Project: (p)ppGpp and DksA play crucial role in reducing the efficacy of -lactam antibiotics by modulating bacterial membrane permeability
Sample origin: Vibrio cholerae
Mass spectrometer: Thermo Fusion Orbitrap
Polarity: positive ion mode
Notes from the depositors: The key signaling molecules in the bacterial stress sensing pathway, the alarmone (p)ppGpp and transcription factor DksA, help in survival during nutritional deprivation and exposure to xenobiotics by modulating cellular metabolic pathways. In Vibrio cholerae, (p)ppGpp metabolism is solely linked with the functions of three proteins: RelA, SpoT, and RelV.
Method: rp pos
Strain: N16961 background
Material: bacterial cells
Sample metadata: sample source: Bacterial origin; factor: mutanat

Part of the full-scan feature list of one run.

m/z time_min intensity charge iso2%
97.008 0.16 4.0e3 - -
430.088 0.19 6.6e3 - -
280.097 0.19 3.9e3 - -
189.164 0.19 3.4e3 - -
405.125 0.19 3.0e3 - -
233.190 0.22 3.4e3 - -
431.086 0.25 4.2e3 - -
146.974 0.25 4.2e3 - -
159.113 0.25 3.4e3 - -
595.155 0.25 3.1e3 - -
465.128 0.28 4.2e3 - -
140.032 0.28 3.3e3 - -
286.282 0.31 3.8e3 - -
250.201 0.31 3.7e3 - -
191.179 0.37 5.2e3 - -
173.081 0.37 5.2e3 - -
158.081 0.37 4.3e3 - -
141.014 0.37 3.9e3 - -
253.180 0.37 3.8e3 - -
223.160 0.40 5.4e3 - -
163.940 0.40 5.1e3 - -
174.128 0.40 4.3e3 - -
267.268 0.40 3.5e3 - -
206.067 0.40 3.0e3 - -
241.253 0.43 3.6e3 - -
151.075 0.46 1.1e4 - -
206.198 0.46 3.6e3 - -
143.082 0.49 3.9e3 - -
155.070 0.49 3.9e3 - -
203.143 0.49 3.3e3 - -
203.059 0.55 2.7e4 - -
88.953 0.55 2.3e4 - -
149.012 0.55 2.1e4 - -
215.125 0.60 3.4e4 - -
441.298 0.60 3.1e4 - -
185.115 0.60 2.8e4 - -
193.120 0.60 1.9e4 - -
115.038 0.60 1.5e4 - -
183.101 0.60 1.1e4 - -
195.003 0.69 3.0e4 - -
315.059 0.72 3.5e4 - -
104.071 0.72 2.7e4 - -
320.145 0.72 2.7e4 - -
360.069 0.72 1.9e4 - -
302.064 0.72 1.4e4 - -
277.249 0.72 9.8e3 - -
589.044 0.75 1.2e4 - -
207.098 0.78 2.6e4 - -
404.026 0.78 1.8e4 - -
342.130 0.78 1.4e4 - -
203.086 0.78 1.1e4 - -
113.023 0.78 9.6e3 - -
114.055 0.78 9.5e3 - -
163.148 0.78 5.7e3 - -
305.269 0.78 5.6e3 - -
278.183 0.78 4.5e3 - -
70.065 0.81 3.3e4 - -
630.168 0.81 3.1e4 - -
707.222 0.81 3.1e4 - -
145.050 0.81 2.7e4 - -
261.037 0.81 2.3e4 - -
405.010 0.81 2.2e4 - -
222.097 0.81 1.7e4 - -
97.029 0.81 1.7e4 - -
85.029 0.81 1.6e4 - -
99.044 0.81 1.0e4 - -
146.081 0.81 6.2e3 - -
206.102 0.81 5.4e3 - -
522.203 0.84 2.7e4 - -
127.039 0.84 2.6e4 - -
245.113 0.84 2.1e4 - -
484.201 0.84 1.7e4 - -
119.017 0.84 1.6e4 - -
346.041 0.84 1.5e4 - -
391.146 0.84 1.3e4 - -
851.264 0.84 1.1e4 - -
163.060 0.84 1.0e4 - -
173.092 0.84 9.1e3 - -
191.103 0.84 8.4e3 - -
221.113 0.84 7.9e3 - -
364.135 0.84 7.7e3 - -
128.071 0.84 6.6e3 - -
194.118 0.87 1.8e4 - -
308.064 0.87 1.2e4 - -
652.053 0.87 1.2e4 - -
130.965 0.87 1.1e4 - -
237.079 0.87 1.1e4 - -
642.082 0.87 7.1e3 - -
161.096 0.87 7.0e3 - -
159.065 0.87 5.5e3 - -
86.060 0.87 5.2e3 - -
155.070 0.87 5.1e3 - -
604.043 0.90 1.2e4 - -
450.019 0.90 1.1e4 - -
375.102 0.90 5.3e3 - -
465.128 0.90 3.7e3 - -
178.993 0.93 2.7e4 - -
362.985 0.93 1.8e4 - -
152.997 0.93 5.5e3 - -
430.089 0.93 5.0e3 - -
322.993 0.96 2.7e4 - -
341.003 0.96 2.3e4 - -
306.997 0.96 2.2e4 - -
293.008 0.96 2.1e4 - -
233.946 0.96 1.5e4 - -
204.992 0.96 1.4e4 - -
203.004 0.96 1.3e4 - -
141.091 0.96 1.1e4 - -
374.103 0.96 7.5e3 - -
299.126 0.96 6.4e3 - -
174.128 0.96 4.0e3 - -
234.954 0.99 1.6e4 - -
322.970 0.99 1.5e4 - -
321.962 0.99 1.4e4 - -
189.073 0.99 8.8e3 - -
215.016 0.99 8.1e3 - -
211.133 0.99 3.2e3 - -
292.103 1.02 2.0e4 - -
125.039 1.02 1.4e4 - -
118.069 1.02 6.1e3 - -
243.232 1.02 4.5e3 - -
227.164 1.02 3.8e3 - -
179.017 1.05 3.0e4 - -
162.974 1.05 2.4e4 - -
245.113 1.05 2.3e4 - -
672.106 1.05 1.5e4 - -
102.999 1.05 1.5e4 - -
180.984 1.05 1.2e4 - -
178.946 1.05 1.2e4 - -
299.085 1.05 6.6e3 - -
468.029 1.05 6.0e3 - -
193.122 1.05 4.8e3 - -
288.069 1.05 4.8e3 - -
907.142 1.05 4.8e3 - -
187.169 1.05 3.8e3 - -
345.065 1.08 2.7e4 - -
80.021 1.08 1.1e4 - -
233.157 1.08 8.8e3 - -
392.034 1.08 8.4e3 - -
317.212 1.08 6.0e3 - -
153.034 1.08 5.7e3 - -
690.125 1.08 5.5e3 - -
404.127 1.08 5.2e3 - -
213.149 1.08 5.1e3 - -
191.049 1.08 4.9e3 - -
181.071 1.08 4.8e3 - -
242.220 1.08 4.5e3 - -
345.566 1.11 5.2e3 - -
477.146 1.11 4.5e3 - -
179.106 1.11 4.3e3 - -
287.111 1.14 2.4e4 - -
341.062 1.14 1.5e4 - -
521.102 1.14 1.3e4 - -
418.034 1.14 7.9e3 - -
446.987 1.14 7.5e3 - -
164.984 1.14 6.8e3 - -
392.337 1.14 6.5e3 - -
486.113 1.14 5.6e3 - -
165.127 1.14 4.2e3 - -
349.067 1.17 3.4e4 - -
130.086 1.17 1.7e4 - -
245.077 1.17 9.5e3 - -
717.116 1.17 9.5e3 - -
281.248 1.17 7.3e3 - -
244.093 1.17 6.4e3 - -
189.087 1.17 6.2e3 - -
350.156 1.17 4.8e3 - -
131.107 1.17 4.7e3 - -
187.060 1.20 3.6e4 - -
711.128 1.20 2.2e4 - -
127.039 1.20 2.0e4 - -
386.047 1.20 1.9e4 - -
217.130 1.20 1.5e4 - -
130.965 1.20 1.4e4 - -
266.087 1.20 1.1e4 - -
211.069 1.20 1.1e4 - -
259.093 1.20 1.1e4 - -
212.959 1.20 7.2e3 - -
192.159 1.20 6.6e3 - -
432.023 1.20 5.3e3 - -
288.225 1.20 4.8e3 - -
81.045 1.20 3.9e3 - -
146.938 1.20 3.9e3 - -
437.967 1.20 3.8e3 - -
307.034 1.23 1.2e4 - -
320.145 1.23 1.2e4 - -
271.090 1.23 1.2e4 - -
214.997 1.23 1.0e4 - -
159.969 1.23 8.5e3 - -
196.987 1.23 7.7e3 - -
70.065 1.23 7.0e3 - -
137.060 1.23 5.5e3 - -
255.195 1.23 4.2e3 - -
173.080 1.23 3.2e3 - -
320.316 1.25 2.9e4 1 -
141.959 1.25 2.3e4 - -
125.986 1.25 2.0e4 - -
172.977 1.25 1.3e4 - -
504.061 1.25 9.9e3 - -
239.064 1.25 7.5e3 - -
